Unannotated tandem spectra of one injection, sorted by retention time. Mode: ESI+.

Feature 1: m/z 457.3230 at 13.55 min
133.0614(1974)
165.0404(1579)
237.1345(1692)
275.0950(1015)
275.1128(3780)
295.1725(1072)
404.2664(1353)
457.3203(9999)

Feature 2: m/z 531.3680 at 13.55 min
64.9763(7894)
205.1991(9999)
299.1874(5524)
402.0836(5263)
523.2289(6313)

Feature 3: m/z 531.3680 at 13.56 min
133.0816(6735)
280.0536(3674)
288.1147(3876)
296.1717(3876)
311.3215(3876)
319.1851(3674)
378.2583(4081)
447.1570(9999)

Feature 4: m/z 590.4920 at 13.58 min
305.0880(9999)
447.2662(6443)
543.3741(4000)
573.3850(4000)
580.2561(4664)
590.4851(8276)

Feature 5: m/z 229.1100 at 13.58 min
121.0839(712)
147.0886(712)
148.0867(9999)
152.1383(641)
172.0808(1130)
172.0890(783)
173.0879(712)
184.1339(641)
186.1067(641)
188.1302(747)
189.1057(997)
189.1183(783)
197.0426(997)

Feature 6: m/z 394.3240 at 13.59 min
95.0907(5623)
102.1295(8123)
112.9982(9999)
134.0982(7499)
147.1209(9370)
175.0319(5623)
292.8431(5935)
305.1696(5623)
323.2543(8123)
377.1750(8747)

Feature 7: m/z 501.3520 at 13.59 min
87.0474(2070)
133.0896(2796)
135.0787(2485)
167.1188(2691)
237.1437(3001)
277.1564(1967)
277.1689(4140)
295.1567(2070)
295.1715(9999)
295.1826(7928)
296.1741(2174)
319.9488(3831)
339.1684(2588)
340.2648(1863)

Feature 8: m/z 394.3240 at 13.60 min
133.0830(2305)
134.0908(3074)
134.0997(9999)
159.1215(2562)
195.1169(2305)
275.1992(2305)
323.2554(2305)
353.1170(2562)
364.8542(3587)
377.3407(2944)

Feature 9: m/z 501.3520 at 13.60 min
135.0886(3348)
143.0949(1009)
148.0227(825)
168.9669(1605)
179.0532(1284)
237.1126(1284)
277.1672(1329)
277.1860(1284)
295.1779(9999)
319.1431(917)
341.2039(1422)
345.1418(1697)
420.9713(871)
446.4300(1238)
460.4599(871)

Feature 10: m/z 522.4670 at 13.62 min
77.0351(291)
225.0501(407)
236.2340(320)
237.2267(349)
238.2510(2497)
238.2648(524)
239.2526(291)
250.2479(7997)
250.2580(9999)
251.2568(1528)
252.2750(1048)
264.2744(349)
268.2607(2081)
269.2724(393)
445.3517(320)
467.3118(306)
487.3350(306)
504.4874(553)

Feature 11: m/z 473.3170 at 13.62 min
171.0164(9999)
217.1260(5948)
305.1706(3515)
357.2014(5000)
387.0249(2702)
393.2571(2432)
404.6530(2432)
446.2326(2567)

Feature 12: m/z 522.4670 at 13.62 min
177.1609(162)
181.1279(194)
184.1732(259)
233.2199(162)
238.2520(1135)
238.2651(1108)
239.2542(470)
250.2534(9999)
251.2545(308)
251.2661(211)
264.2649(453)
265.2670(227)
268.2672(1368)
281.0680(194)
282.0520(235)
282.2766(219)
504.4878(332)
505.4908(494)

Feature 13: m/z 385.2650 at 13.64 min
102.0131(4631)
139.0579(3890)
179.1093(5000)
217.1036(9999)
234.1884(3706)
253.1388(4259)
273.1240(3706)
302.9386(3706)
326.2054(3706)
369.2167(3706)

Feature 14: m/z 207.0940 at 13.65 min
67.0424(503)
83.0605(2346)
84.0454(503)
84.0530(1173)
84.0598(479)
107.0566(479)
108.0516(790)
115.0562(479)
123.0868(670)
124.0918(9999)
125.0731(1340)
125.0867(455)
143.0894(455)
148.0892(7255)
149.1059(503)
165.1070(527)
166.1017(503)
166.1140(503)

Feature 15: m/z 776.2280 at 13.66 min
223.0603(1913)
267.0018(1265)
281.0524(3942)
282.0516(1080)
297.0848(2142)
341.0220(1036)
355.0710(7118)
356.0695(2142)
371.1034(9999)
372.1086(2671)
373.1086(811)
429.0849(3916)
429.1004(2203)
430.0950(1445)
445.1089(780)
445.1245(2583)
503.1187(1445)
504.1123(1313)

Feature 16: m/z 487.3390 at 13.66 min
364.9262(9999)
401.1064(8753)
401.1548(8334)

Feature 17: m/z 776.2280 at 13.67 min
223.0642(1682)
281.0482(2043)
281.0613(1335)
297.0836(1550)
341.0129(686)
341.0301(544)
355.0701(7558)
356.0742(1948)
371.1016(9999)
372.1041(1876)
373.1027(572)
429.0826(2259)
429.0989(2304)
430.0881(1135)
445.1193(2502)
446.1290(690)
503.1091(922)
504.1156(581)

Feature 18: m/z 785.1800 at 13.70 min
233.1671(235)
341.3060(248)
582.3609(339)
619.3502(235)
702.9485(235)
726.9294(274)
745.8995(327)
750.5991(261)
767.6664(261)
785.1881(9999)

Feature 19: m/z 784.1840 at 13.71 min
481.4047(180)
552.5209(281)
784.1870(9999)

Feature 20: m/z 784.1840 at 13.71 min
370.3872(1741)
566.4752(1119)
587.4758(1616)
743.9789(1928)
784.1749(9999)

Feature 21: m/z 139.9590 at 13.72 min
62.9593(535)
67.0447(591)
69.0332(493)
69.0371(796)
80.9677(529)
80.9731(1161)
80.9804(1352)
98.0569(704)
98.9836(1211)
98.9917(1211)
100.0766(9999)
108.0785(563)
110.0547(591)

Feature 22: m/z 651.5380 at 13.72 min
60.0441(1087)
81.0714(805)
257.2279(885)
344.1503(1047)
363.3853(805)
369.2175(1368)
434.4064(1047)
605.3445(885)
651.5406(9999)

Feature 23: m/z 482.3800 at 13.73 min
89.0473(503)
89.0606(1080)
89.0695(452)
133.0835(1709)
177.1173(2839)
239.0534(704)
239.1577(779)
283.1643(1356)
283.1854(603)
284.1870(704)
296.2151(452)
333.1914(603)
400.4728(779)
400.8791(628)
441.2969(9999)
442.3087(2160)

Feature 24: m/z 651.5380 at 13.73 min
155.1839(3199)
186.0918(3199)
234.1605(2800)
271.2163(2665)
281.2762(2533)
351.2035(9597)
368.3401(4799)
435.2666(3466)
443.0909(2665)
555.3234(9999)
607.3698(2932)
616.3453(3331)
634.6005(2665)
634.6295(2932)
634.6685(5864)
636.5261(2665)

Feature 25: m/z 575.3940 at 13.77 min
163.0683(4000)
179.1801(5831)
197.1250(9999)
521.5030(3333)

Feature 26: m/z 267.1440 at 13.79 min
80.9737(957)
80.9784(814)
83.0498(309)
91.0538(294)
98.9853(9999)
98.9933(3427)
110.0336(604)
119.0847(442)
128.9744(280)
172.1126(309)
208.0996(1075)
226.1639(339)
237.1305(294)
237.1462(280)
240.0185(663)

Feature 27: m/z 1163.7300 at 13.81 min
116.1036(1118)
583.5116(805)
764.5258(805)
1147.5509(805)
1163.7194(9999)

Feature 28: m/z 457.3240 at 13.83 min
119.0858(4783)
135.0835(3624)
143.0795(2753)
179.0488(4348)
267.1190(2753)
316.1645(9999)
369.1942(3045)
399.2547(2609)
399.3065(3768)
439.2391(3189)
441.2522(3477)
455.6505(2899)

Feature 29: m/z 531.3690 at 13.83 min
296.1786(1046)
329.1636(996)
413.1909(946)
420.2311(896)
495.4547(1095)
531.3696(9999)

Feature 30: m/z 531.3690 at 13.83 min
89.0598(9999)
136.0830(7822)
296.1774(7822)
333.2042(8693)
435.3862(8258)
445.1366(7822)
473.2987(7822)

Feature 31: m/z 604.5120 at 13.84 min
80.0527(5229)
160.0737(4184)
185.1278(5229)
293.1021(3974)
407.2361(3974)
437.2197(3780)
437.2333(9999)
564.5020(4601)
595.6630(3766)

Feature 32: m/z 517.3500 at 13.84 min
264.2701(9999)
264.2814(4221)
281.0777(3638)
309.1773(3057)
385.1279(2619)
482.4236(4221)

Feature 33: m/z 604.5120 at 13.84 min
233.1752(3750)
263.2392(5000)
359.2094(5835)
466.3004(4167)
502.9855(8128)
522.9483(9999)
564.4842(4167)
571.7530(5000)

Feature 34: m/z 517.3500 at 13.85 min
159.1220(2091)
199.9718(1909)
264.2638(9999)
268.2361(2365)
277.0943(1819)
293.1360(1636)
378.2668(2274)
461.0323(6093)
462.2342(3364)
473.3247(2000)
499.1818(2000)
507.6173(1819)

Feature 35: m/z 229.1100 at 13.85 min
92.0472(508)
92.0617(559)
102.9526(534)
107.0582(1576)
118.0728(534)
124.0856(458)
132.0585(508)
148.0877(9999)
148.0953(3008)
172.0960(610)
174.0758(483)
186.1271(458)
213.1167(458)

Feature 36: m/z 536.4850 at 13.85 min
82.0678(327)
184.1611(327)
250.2569(403)
252.2672(2403)
253.2694(1076)
264.2668(9999)
264.2779(4021)
265.2632(659)
265.2733(2345)
265.2904(912)
272.2578(1267)
282.2784(1117)
282.2955(531)
283.2842(341)
472.4802(463)
506.5074(422)
518.4915(1349)
519.4943(912)

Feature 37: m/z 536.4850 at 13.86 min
97.0956(107)
97.1010(138)
109.1044(143)
149.1311(112)
207.2172(133)
250.2574(245)
252.2685(1542)
253.2632(199)
254.2293(122)
264.2692(9999)
265.2703(1341)
265.2841(392)
282.2793(444)
283.2933(322)
299.3178(199)
506.5034(240)
518.5101(117)
519.5035(209)

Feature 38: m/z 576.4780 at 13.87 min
355.0694(6998)
398.3395(5996)
406.4089(9663)
409.2991(6998)
447.2983(6663)
479.3453(9999)

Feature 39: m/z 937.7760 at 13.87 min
142.1174(9999)
240.2738(8332)
657.5043(9165)
895.4868(8332)

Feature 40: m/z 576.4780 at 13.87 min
141.0911(4002)
209.1628(4002)
235.0912(4002)
342.3031(6443)
356.2131(9999)
429.3037(4891)
433.2797(4223)
441.3230(4002)

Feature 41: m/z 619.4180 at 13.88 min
98.9667(4104)
341.2661(2105)
342.2469(3158)
355.2307(2527)
434.9679(2737)
537.9378(1894)
537.9694(2210)
538.9788(9999)
578.5045(2632)
602.3767(4840)

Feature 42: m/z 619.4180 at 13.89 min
140.1505(5000)
197.1924(5523)
337.2723(8153)
565.4958(7364)
573.5562(9999)
576.3542(4733)
578.4717(8153)
578.5045(5261)

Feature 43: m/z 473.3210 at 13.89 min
273.9175(2105)
315.1603(2457)
322.3215(1579)
362.1893(2543)
412.2524(2632)
446.2493(9999)

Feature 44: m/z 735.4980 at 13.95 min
266.1752(488)
412.7086(708)
504.2935(537)
575.5090(732)
586.7318(464)
615.4879(561)
645.4916(879)
683.4917(1147)
689.1907(439)
689.4398(464)
700.5105(488)
735.5010(9999)

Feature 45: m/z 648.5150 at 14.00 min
89.0630(7196)
279.2715(7996)
460.3367(7594)
488.3349(8394)
519.3490(9999)
544.3645(7594)
554.3801(9592)
566.9555(7196)
574.5064(9999)
622.3713(7196)

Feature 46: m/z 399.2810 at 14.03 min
98.9843(5998)
99.0474(4664)
105.0650(4221)
133.0656(5778)
147.0832(3999)
150.0909(3999)
157.0990(3999)
177.1082(4444)
192.1024(9999)
241.1407(5331)
251.1353(9999)
273.1103(4444)
289.9726(7331)
355.0585(5331)

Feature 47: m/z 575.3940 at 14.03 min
147.0667(1415)
165.1274(1651)
205.1073(1730)
355.0776(1573)
575.3976(9999)

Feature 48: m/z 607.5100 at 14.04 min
235.1764(6221)
252.2292(4665)
262.2311(5331)
291.2770(4888)
355.3808(9999)
439.1917(4445)
453.2200(5331)
459.1422(5111)
551.3244(8889)
572.4705(4665)

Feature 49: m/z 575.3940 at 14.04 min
306.2296(669)
463.1429(523)
569.5696(1512)
575.4001(9999)

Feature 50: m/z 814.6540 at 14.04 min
235.1708(705)
237.1558(487)
645.4312(1338)
774.9671(657)
796.8171(487)
814.6562(9999)

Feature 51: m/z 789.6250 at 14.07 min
290.2544(516)
469.3278(652)
525.9440(516)
631.8406(652)
726.3197(598)
727.3068(652)
743.5145(489)
789.6230(9999)

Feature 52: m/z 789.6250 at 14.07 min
139.9137(454)
234.8863(431)
278.9874(522)
575.9058(1271)
789.6281(9999)

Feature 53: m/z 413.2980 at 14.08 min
263.9994(4089)
367.0939(4089)
372.1636(9999)
394.1206(7956)

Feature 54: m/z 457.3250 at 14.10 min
249.1093(8003)
262.9178(8404)
276.0924(8404)
283.2610(8003)
354.2075(7201)
402.1789(7201)
428.3747(8404)
457.3196(9999)

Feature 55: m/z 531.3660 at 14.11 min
74.1009(9200)
167.7979(7203)
349.1837(7203)
400.0534(9999)
472.9589(7603)
487.2277(7203)
488.7525(7203)

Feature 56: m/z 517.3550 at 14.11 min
233.0804(4873)
248.0910(7183)
296.9397(4873)
341.2049(5386)
356.0977(6154)
403.0615(5642)
431.0494(5386)
462.2487(9999)
476.4018(4617)

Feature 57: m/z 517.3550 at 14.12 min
165.0471(9644)
248.0435(7142)
281.0460(6788)
406.1889(8571)
445.2225(9999)

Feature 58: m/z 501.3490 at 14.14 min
117.9550(2950)
135.0764(5573)
147.0713(5246)
161.1059(2950)
167.0918(3934)
197.1904(3113)
239.0689(3113)
254.9375(3277)
277.1477(6884)
295.1421(3277)
295.1571(2950)
295.1802(3277)
295.1940(4753)
296.1774(2950)
413.0640(3934)
418.9613(9999)
454.9381(3277)

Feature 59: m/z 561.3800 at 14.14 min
95.0902(9999)
351.1035(3847)
396.8979(3653)

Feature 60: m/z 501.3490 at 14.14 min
121.0596(2110)
143.0868(1734)
147.0727(1884)
262.0736(1734)
271.2259(3015)
277.1623(3769)
295.1584(1535)
295.1727(7325)
344.2130(1659)
501.3419(9999)

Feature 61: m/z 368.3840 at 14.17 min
125.0212(6946)
139.0337(5278)
167.0693(8892)
209.1015(5278)
251.1612(5000)
279.1997(8335)
281.1380(6946)
294.1399(5835)
326.9776(6389)
327.1460(5557)
327.9561(5557)
327.9759(9999)
341.1625(6110)

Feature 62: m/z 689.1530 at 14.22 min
221.0818(278)
223.0872(724)
225.0829(288)
295.1074(238)
329.0982(278)
343.0135(308)
343.6693(228)
356.0771(238)
358.0747(298)
359.0666(308)
431.1069(804)
432.0911(973)
433.0780(467)
451.0970(367)
517.4661(377)
653.5807(745)
662.3948(278)
689.1587(9999)

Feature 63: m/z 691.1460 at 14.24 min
57.0330(730)
137.1344(770)
388.2097(730)
437.0714(811)
454.2536(730)
478.5305(2311)
607.4247(1176)
663.3652(730)
691.1420(9999)

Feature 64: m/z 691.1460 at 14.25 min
117.9535(483)
225.0820(534)
231.1811(686)
266.9892(636)
359.0611(610)
434.0893(483)
435.0995(661)
626.0405(559)
691.1470(9999)

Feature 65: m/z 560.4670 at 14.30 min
128.0756(8270)
151.1017(9999)
186.9294(9309)
333.1722(8270)
380.3753(9309)
478.9655(6205)

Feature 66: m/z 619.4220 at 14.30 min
147.0733(5997)
361.0508(5997)
444.3153(7000)
447.2344(8667)
504.2726(9999)
570.6135(6332)

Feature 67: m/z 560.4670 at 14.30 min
250.9009(9252)
447.2915(9999)
500.4653(8886)
544.5001(8146)
550.8088(7033)

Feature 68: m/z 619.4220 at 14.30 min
124.0818(1597)
272.0059(2185)
347.1426(1513)
388.1855(1513)
427.4223(2016)
559.4658(9999)

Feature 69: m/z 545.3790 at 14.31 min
229.0986(9999)
397.1681(7852)
400.9873(6427)
500.3438(9283)

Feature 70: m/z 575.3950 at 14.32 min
117.9639(7498)
223.0954(7498)
355.0628(7498)
405.1517(9999)
536.4265(8332)
572.0405(8332)

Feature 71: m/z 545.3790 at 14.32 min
227.1248(2836)
286.0605(2836)
287.1888(2954)
454.2777(2954)
517.3010(2126)
528.2217(3309)
545.3748(9999)

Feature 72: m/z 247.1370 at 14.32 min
73.0263(429)
83.0695(840)
107.0600(1424)
108.0704(375)
124.0799(1330)
124.0889(9999)
125.0849(393)
125.0935(572)
141.0113(1000)
148.0834(464)
164.0597(357)
165.1109(804)
191.0097(697)
201.0482(500)

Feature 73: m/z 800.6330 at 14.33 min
250.1431(481)
412.0329(229)
544.3885(229)
544.4042(206)
721.4312(275)
800.6349(9999)

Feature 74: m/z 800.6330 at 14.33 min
250.1472(275)
251.1424(403)
259.0880(247)
331.2681(238)
387.3305(532)
439.7557(174)
544.3993(202)
573.4924(165)
798.6699(202)
800.6393(9999)

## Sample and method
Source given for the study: cover crops
Preparation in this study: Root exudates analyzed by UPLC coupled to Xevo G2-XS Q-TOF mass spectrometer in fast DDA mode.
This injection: material: root exudate
Title: CoverCrop RootExudates LCMS/MS DDA
Repository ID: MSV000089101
